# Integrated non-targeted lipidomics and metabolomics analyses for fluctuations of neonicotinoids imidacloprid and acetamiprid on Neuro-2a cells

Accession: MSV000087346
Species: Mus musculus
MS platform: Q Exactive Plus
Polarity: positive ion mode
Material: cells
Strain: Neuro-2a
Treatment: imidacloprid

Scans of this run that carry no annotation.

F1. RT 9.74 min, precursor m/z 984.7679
{"peaks": [[99.0811,4],[109.0653,2],[165.1279,10],[235.1699,7],[291.2325,100],[292.2358,18],[293.2389,8],[329.2482,9],[331.2245,13],[347.2588,32],[655.4948,5],[677.4766,85]]}

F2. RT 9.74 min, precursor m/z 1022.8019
{"peaks": [[81.0707,2],[91.0581,14],[99.0810,2],[109.0652,2],[165.1279,10],[167.0558,11],[225.0436,6],[235.1696,7],[239.0955,13],[240.0958,2],[285.0105,7],[291.2324,100],[292.2358,12],[299.0620,16],[300.0632,6],[303.0215,2],[329.2480,4],[344.9772,3],[347.2585,10],[355.0702,8],[356.0712,4],[359.0287,9],[360.0286,4]]}

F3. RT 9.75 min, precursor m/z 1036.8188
{"peaks": [[74.0973,100],[75.1006,3],[91.0581,16],[114.0739,2],[167.0558,13],[221.0843,2],[225.0433,8],[239.0954,16],[285.0103,7],[291.2324,13],[299.0623,19],[300.0632,2],[303.0206,2],[344.9771,4],[355.0704,7],[359.0291,11],[418.9964,2]]}

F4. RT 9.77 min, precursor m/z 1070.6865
{"peaks": [[91.0583,3],[106.0869,10],[107.9674,7],[155.0705,5],[165.1278,4],[167.0559,3],[235.1695,3],[239.0947,2],[291.2323,53],[292.2356,6],[299.0632,2],[329.2474,7],[331.2248,17],[347.2584,28],[348.2618,4],[355.0719,2],[359.0291,3],[655.4921,6],[656.4969,2],[677.4763,100],[678.4797,32],[985.7114,77],[986.7147,46]]}

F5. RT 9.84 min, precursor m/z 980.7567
{"peaks": [[99.0811,2],[109.0653,3],[165.1278,11],[235.1695,9],[291.2323,100],[292.2356,13],[329.2478,3],[347.2584,10]]}

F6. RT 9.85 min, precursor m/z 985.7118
{"peaks": [[98.1078,5],[99.0811,4],[109.0649,3],[165.1276,10],[231.1748,2],[235.1699,7],[291.2324,100],[292.2360,14],[329.2475,8],[331.2248,19],[347.2586,36],[348.2628,5],[655.4910,5],[677.4761,85],[678.4792,28],[985.7111,42]]}

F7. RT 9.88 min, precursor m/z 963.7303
{"peaks": [[99.0810,3],[109.0653,5],[165.1277,16],[235.1696,11],[291.2321,100],[292.2355,13],[329.2476,3],[347.2584,9]]}

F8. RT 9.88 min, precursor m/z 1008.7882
{"peaks": [[109.0652,3],[165.1277,10],[235.1696,7],[291.2322,100],[292.2356,13],[329.2480,3],[347.2581,11]]}

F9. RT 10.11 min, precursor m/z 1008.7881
{"peaks": [[80.9487,2],[81.0707,4],[95.0862,3],[96.9224,2],[99.0810,3],[107.9672,2],[109.0653,5],[149.0190,3],[165.1279,17],[235.1697,8],[239.0955,2],[263.1998,4],[291.2324,100],[292.2359,13],[305.2480,3],[319.2637,47],[320.2673,6],[329.2487,4],[347.2585,9],[375.2899,5]]}

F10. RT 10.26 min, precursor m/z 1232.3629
{"peaks": [[91.0582,5],[96.9222,20],[98.1073,44],[98.9196,5],[107.0854,4],[107.9672,5],[112.8964,13],[123.9413,7],[139.9143,4],[149.0191,21],[155.0706,100],[156.0739,5],[167.0563,25],[173.0807,4],[222.0851,3],[225.0430,7],[237.0799,13],[239.0954,31],[241.1080,4],[244.2952,7],[285.0084,5],[299.0621,29],[355.0688,8],[359.0294,21],[360.0316,4],[380.3105,3],[593.0361,4]]}

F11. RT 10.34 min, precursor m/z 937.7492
{"peaks": [[67.0551,2],[69.0707,3],[81.0706,5],[83.0863,3],[93.0705,2],[95.0861,6],[97.1018,3],[99.0810,3],[107.0861,2],[109.0652,4],[109.1016,4],[121.1016,4],[135.1171,3],[165.1277,15],[235.1696,11],[291.2322,100],[292.2354,12],[329.2477,4],[347.2585,11]]}

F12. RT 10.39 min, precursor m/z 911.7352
{"peaks": [[71.0864,4],[81.0706,4],[83.0863,2],[85.1019,2],[95.0861,5],[99.0811,3],[109.0652,4],[109.1017,3],[123.1172,2],[165.1277,14],[235.1696,10],[263.2009,3],[291.2322,100],[292.2355,13],[329.2477,3],[347.2585,10]]}

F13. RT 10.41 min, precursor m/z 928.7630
{"peaks": [[69.0343,5],[71.0864,3],[81.0706,3],[95.0861,4],[99.0810,2],[109.1017,3],[155.0706,4],[165.1278,10],[184.0737,18],[235.1695,8],[263.2012,4],[291.2322,100],[292.2355,12],[329.2477,4],[347.2585,12],[603.4990,2]]}

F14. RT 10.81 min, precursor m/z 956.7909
{"peaks": [[71.0863,3],[81.0706,3],[95.0861,4],[99.0810,2],[109.0652,2],[109.1016,2],[165.1276,9],[184.0736,6],[235.1696,8],[291.2321,100],[292.2354,13],[329.2478,4],[347.2581,13],[631.5300,3]]}

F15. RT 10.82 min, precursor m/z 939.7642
{"peaks": [[71.0863,3],[81.0705,4],[85.1019,2],[95.0861,4],[99.0809,3],[109.0652,4],[109.1016,3],[165.1276,14],[235.1694,10],[291.2319,100],[292.2353,13],[329.2474,3],[347.2582,10]]}

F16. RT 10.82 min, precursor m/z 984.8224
{"peaks": [[71.0863,2],[81.0706,2],[86.0971,2],[95.0861,4],[109.0652,2],[109.1016,2],[165.1277,9],[184.0736,38],[185.0772,5],[235.1695,7],[291.2321,100],[292.2354,15],[329.2475,4],[347.2582,14]]}

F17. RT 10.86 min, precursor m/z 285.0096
{"peaks": [[57.0705,3],[62.9825,5],[80.9486,19],[81.0703,3],[82.9455,5],[83.0860,3],[89.0600,2],[90.9771,4],[95.0857,4],[96.9218,3],[104.9924,4],[107.9669,3],[109.1011,3],[115.9705,2],[116.9665,18],[121.1011,3],[123.1168,2],[139.9819,3],[148.9674,9],[149.0187,100],[150.0224,5],[152.0567,4],[156.9974,4],[159.0134,14],[164.9194,4],[199.0447,7],[201.0591,3],[235.0033,2],[241.0920,8],[243.1057,3],[266.9986,7],[268.9786,98],[269.9785,22],[270.9569,11],[285.0088,93]]}

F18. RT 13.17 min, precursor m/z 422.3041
{"peaks": [[56.9007,4],[57.0707,5],[80.9486,100],[82.9455,30],[83.0863,5],[87.0448,4],[89.0602,19],[90.9774,54],[95.1233,4],[96.9222,26],[98.1049,31],[98.9197,6],[107.0859,5],[107.9673,16],[123.1174,5],[123.9415,4],[126.1691,5],[137.0690,9],[147.0036,6],[149.0186,56],[158.9637,29],[164.9199,4],[171.1380,18],[172.1417,8],[216.9234,5],[218.9205,4],[240.2319,5],[264.9144,7],[268.9474,5],[302.2945,4],[365.1050,9],[376.3200,5],[394.2985,5]]}

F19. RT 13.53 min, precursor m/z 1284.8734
{"peaks": [[91.0580,24],[114.0738,4],[149.0451,7],[167.0558,46],[168.0559,4],[221.0848,4],[223.0639,19],[225.0432,42],[226.0437,5],[227.0221,6],[239.0953,37],[240.0961,5],[268.9787,14],[281.0508,5],[283.0299,3],[285.0100,66],[286.0105,11],[287.0102,4],[299.0621,100],[300.0624,18],[301.0601,6],[303.0205,25],[304.0206,4],[341.0174,4],[342.9969,7],[344.9760,8],[355.0704,76],[356.0709,18],[357.0693,6],[359.0287,99],[360.0291,22],[361.0266,9],[373.0812,13],[374.0815,3],[415.0374,4],[429.0897,4]]}

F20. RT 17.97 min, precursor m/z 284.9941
{"peaks": [[62.9826,4],[80.9486,8],[82.9457,3],[90.9776,2],[95.0864,2],[104.9929,3],[116.9667,11],[148.9682,3],[149.0189,100],[150.0225,4],[156.9980,2],[159.0135,8],[199.0448,3],[241.0917,4]]}

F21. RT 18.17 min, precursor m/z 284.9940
{"peaks": [[62.9826,3],[80.9487,9],[82.9457,3],[90.9774,2],[95.0864,2],[104.9929,3],[116.9667,12],[148.9677,3],[149.0189,100],[150.0226,4],[156.9982,2],[159.0136,8],[199.0446,4],[201.0604,2],[241.0918,6]]}

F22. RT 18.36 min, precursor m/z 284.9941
{"peaks": [[62.9827,4],[80.9486,8],[82.9457,3],[90.9776,3],[104.9930,3],[116.9668,12],[148.9675,2],[149.0190,100],[150.0225,5],[156.9980,2],[159.0137,8],[199.0450,3],[241.0925,5]]}

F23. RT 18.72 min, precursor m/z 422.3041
{"peaks": [[80.9486,100],[82.9457,42],[89.0604,15],[90.9774,84],[93.9474,6],[96.9223,16],[98.1035,8],[98.1092,15],[98.9195,9],[99.0434,6],[133.0862,10],[137.0689,7],[148.1742,6],[149.0189,89],[158.9649,45],[164.9214,7],[171.1385,28],[172.1411,13],[194.9173,6],[217.0056,7],[218.9193,10],[322.6950,7],[376.3195,7],[416.3324,7]]}

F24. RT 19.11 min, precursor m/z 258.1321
{"peaks": [[86.0973,3],[103.0137,2],[104.1077,59],[105.1107,3],[112.1000,3],[120.9876,3],[125.0003,4],[129.0550,3],[147.0035,4],[147.0655,2],[155.0683,35],[171.0633,100],[172.0667,5],[184.0742,5],[258.1320,20]]}

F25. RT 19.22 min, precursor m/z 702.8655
{"peaks": [[89.0603,3],[90.9773,18],[149.0191,3],[158.9644,34],[226.9519,100],[227.9558,2]]}

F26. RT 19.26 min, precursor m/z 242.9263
{"peaks": [[62.9829,3],[72.0819,6],[86.0974,3],[90.9775,43],[95.0863,2],[98.1060,3],[106.9513,58],[107.9675,100],[114.0920,4],[155.1183,3],[155.9752,4],[159.9991,3],[177.9570,17],[200.9737,5],[201.1394,4],[215.0822,5],[226.0821,3],[226.1822,3],[227.8554,3],[228.0905,3]]}

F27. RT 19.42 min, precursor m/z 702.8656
{"peaks": [[67.9079,5],[90.9774,18],[106.9512,2],[158.9645,34],[226.9520,100],[227.9554,3],[362.8653,2]]}

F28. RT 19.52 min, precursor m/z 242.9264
{"peaks": [[72.0817,12],[84.0815,4],[86.0971,5],[90.9774,39],[100.1127,3],[106.9512,53],[107.9674,100],[116.9667,2],[133.1017,2],[136.0765,2],[138.0920,6],[155.1178,5],[155.9748,2],[159.9980,2],[177.9569,12],[200.9734,5],[201.1395,8],[207.1500,2],[215.0826,18],[218.9838,3],[225.1608,2],[226.0830,3],[226.1811,3],[228.0893,7]]}

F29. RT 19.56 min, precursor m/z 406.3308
{"peaks": [[69.0006,4],[80.9487,7],[82.9458,3],[89.0604,3],[90.9775,28],[134.0194,5],[135.0029,5],[156.9495,3],[164.9209,21],[220.9894,3],[254.9001,3],[360.3246,100],[361.3283,23],[406.3304,22]]}

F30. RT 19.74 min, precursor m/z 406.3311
{"peaks": [[69.0041,8],[80.9488,13],[82.9458,6],[89.0606,3],[90.9775,95],[98.1072,3],[98.9197,2],[107.9675,6],[164.9207,30],[176.9626,9],[220.9349,3],[220.9900,2],[360.2794,3],[360.3248,100],[361.3280,19],[406.3286,21]]}

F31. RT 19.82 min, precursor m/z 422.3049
{"peaks": [[80.9487,30],[82.9458,8],[87.0449,3],[89.0606,17],[90.9774,100],[96.9226,7],[98.1043,3],[98.1095,3],[98.9196,3],[102.0684,2],[107.9673,27],[133.0865,9],[155.0113,3],[158.9645,2],[164.9208,23],[176.9626,8],[177.1124,2],[180.8940,2],[204.9579,6],[217.9890,2],[220.9335,2],[256.9446,4],[258.9412,3],[278.9023,2],[284.9402,3],[324.8610,8],[352.8450,2]]}

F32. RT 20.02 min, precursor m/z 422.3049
{"peaks": [[80.9487,30],[82.9458,7],[89.0606,16],[90.9774,100],[96.9226,3],[107.9676,27],[124.0810,2],[133.0863,9],[155.0110,2],[164.9204,18],[176.9630,11],[204.9567,3],[220.9349,2],[238.9321,3],[256.9443,10],[284.9380,6],[356.9313,2]]}

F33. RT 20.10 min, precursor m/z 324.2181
{"peaks": [[60.0633,2],[67.9250,35],[80.9487,100],[81.0709,3],[82.9457,4],[90.0923,3],[90.9774,19],[95.0861,2],[98.1035,4],[98.1100,5],[107.9674,4],[109.1018,2],[149.0237,12],[154.1231,3],[164.9207,13],[180.8942,4],[188.9615,3],[210.0527,2],[222.9208,2],[223.2298,2],[228.9241,4],[239.0090,3],[252.9489,8],[258.9299,9],[264.9892,9],[270.9602,10],[276.9022,3],[280.8981,2],[294.9335,4],[296.9088,3],[300.0632,8],[314.9190,11]]}

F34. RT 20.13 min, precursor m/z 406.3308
{"peaks": [[69.0106,5],[80.9485,8],[82.9458,5],[89.0605,3],[90.9774,100],[107.9672,2],[164.9205,9],[176.9626,12],[220.9344,2],[268.9615,6],[290.9427,2],[360.3243,35],[361.3287,7],[406.3284,4]]}

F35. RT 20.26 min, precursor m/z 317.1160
{"peaks": [[72.0818,6],[80.9488,37],[82.9455,7],[84.9605,7],[87.0451,4],[90.9774,100],[98.1054,5],[120.0040,6],[120.9826,4],[120.9917,4],[134.0190,7],[135.0027,5],[155.0702,5],[164.9204,16],[180.8947,6],[190.9891,30],[191.9906,4],[202.9777,7],[212.2390,6],[214.0053,16],[220.9882,37],[222.9217,5],[232.9286,5],[237.0207,5],[238.8992,6],[250.9155,14],[250.9390,5],[251.9531,9],[252.9325,6],[256.2281,7],[256.2636,24],[265.9667,8],[266.8928,44],[269.9629,8],[270.9539,28],[271.9543,7]]}

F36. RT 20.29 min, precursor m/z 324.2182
{"peaks": [[80.9487,100],[81.0706,3],[90.0923,2],[90.9776,11],[95.0863,3],[98.1075,4],[103.0399,2],[107.9676,8],[109.1014,2],[121.1018,2],[123.1172,2],[135.0810,4],[149.0239,12],[164.9214,9],[179.1064,2],[180.8943,2],[228.9250,3],[232.9292,3],[250.9384,3],[252.9486,4],[256.9314,2],[258.9296,9],[264.9885,3],[270.9594,12],[272.9766,2],[293.9762,3],[294.9330,3],[296.9087,2],[300.0617,3],[301.0606,3],[314.9202,9]]}

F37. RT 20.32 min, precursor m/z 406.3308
{"peaks": [[80.9486,8],[82.9456,3],[89.0605,3],[90.9774,100],[98.1054,2],[107.9671,2],[133.0859,2],[164.9213,11],[176.9625,8],[178.9590,2],[220.9355,2],[268.9608,6],[360.3247,33],[361.3275,6],[406.3301,8]]}

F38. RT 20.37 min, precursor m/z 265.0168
{"peaks": [[80.9487,7],[82.9457,8],[95.0862,3],[109.1018,3],[118.0866,4],[122.0716,4],[135.0036,3],[156.9981,10],[197.0294,5],[199.0452,13],[200.9738,5],[205.0864,5],[207.0656,5],[214.9384,5],[218.9843,100],[219.9854,25],[232.9998,7],[241.0920,13],[242.0005,18],[243.0006,6],[256.0018,5],[261.0313,3]]}

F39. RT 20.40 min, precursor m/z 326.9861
{"peaks": [[80.9487,31],[82.9457,27],[87.0447,4],[89.0605,62],[90.9775,5],[95.0864,3],[98.1034,3],[98.1102,7],[98.9849,100],[103.0396,3],[107.9674,3],[116.9953,7],[133.0865,26],[140.0111,2],[153.0707,2],[174.9927,7],[177.1129,3],[208.9630,6],[218.9848,3],[233.0374,6],[260.9258,7],[262.9258,3],[274.9435,5]]}

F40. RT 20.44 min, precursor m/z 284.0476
{"peaks": [[57.0709,3],[80.9488,4],[81.0709,3],[84.9606,4],[89.0605,48],[95.0864,5],[109.1021,5],[116.9669,9],[121.0653,6],[123.1179,3],[133.0864,18],[159.0137,5],[164.9204,22],[169.0955,4],[200.9739,4],[206.9676,4],[218.9842,100],[219.9853,24],[232.9291,3],[232.9992,7],[236.9579,7],[241.0922,5],[241.9998,13],[243.0016,5],[250.9395,5]]}

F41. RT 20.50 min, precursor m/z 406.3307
{"peaks": [[80.9487,16],[82.9457,3],[89.0604,4],[90.9774,100],[98.1065,3],[107.9675,2],[131.8433,2],[133.0863,4],[164.9209,12],[176.9627,12],[178.9593,2],[204.1137,3],[220.9346,3],[232.9291,2],[250.9385,3],[268.9609,10],[358.9328,2],[360.3248,95],[361.3280,22],[406.3266,24]]}

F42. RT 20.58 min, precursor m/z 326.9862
{"peaks": [[69.0138,7],[80.9488,26],[82.9457,25],[87.0451,5],[89.0605,64],[95.0866,2],[98.9849,100],[103.0397,3],[107.0710,5],[109.1017,2],[116.9954,7],[133.0864,24],[140.0116,3],[153.0704,3],[164.9207,2],[174.9929,10],[177.1127,2],[208.9612,3],[233.0372,7],[251.0474,6],[260.9262,2],[262.9255,3],[274.9423,5],[276.9398,3]]}

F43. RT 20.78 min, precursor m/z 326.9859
{"peaks": [[80.9487,28],[82.9458,27],[87.0450,3],[89.0605,67],[90.9774,3],[98.9849,100],[103.0397,3],[107.0708,3],[109.1018,2],[116.9953,7],[130.0866,2],[133.0864,31],[153.0700,5],[174.9930,10],[177.1123,2],[208.9607,2],[218.9841,3],[233.0360,7],[251.0488,2],[260.9267,7],[271.9571,2],[274.9418,8],[276.9395,2],[298.8738,2]]}
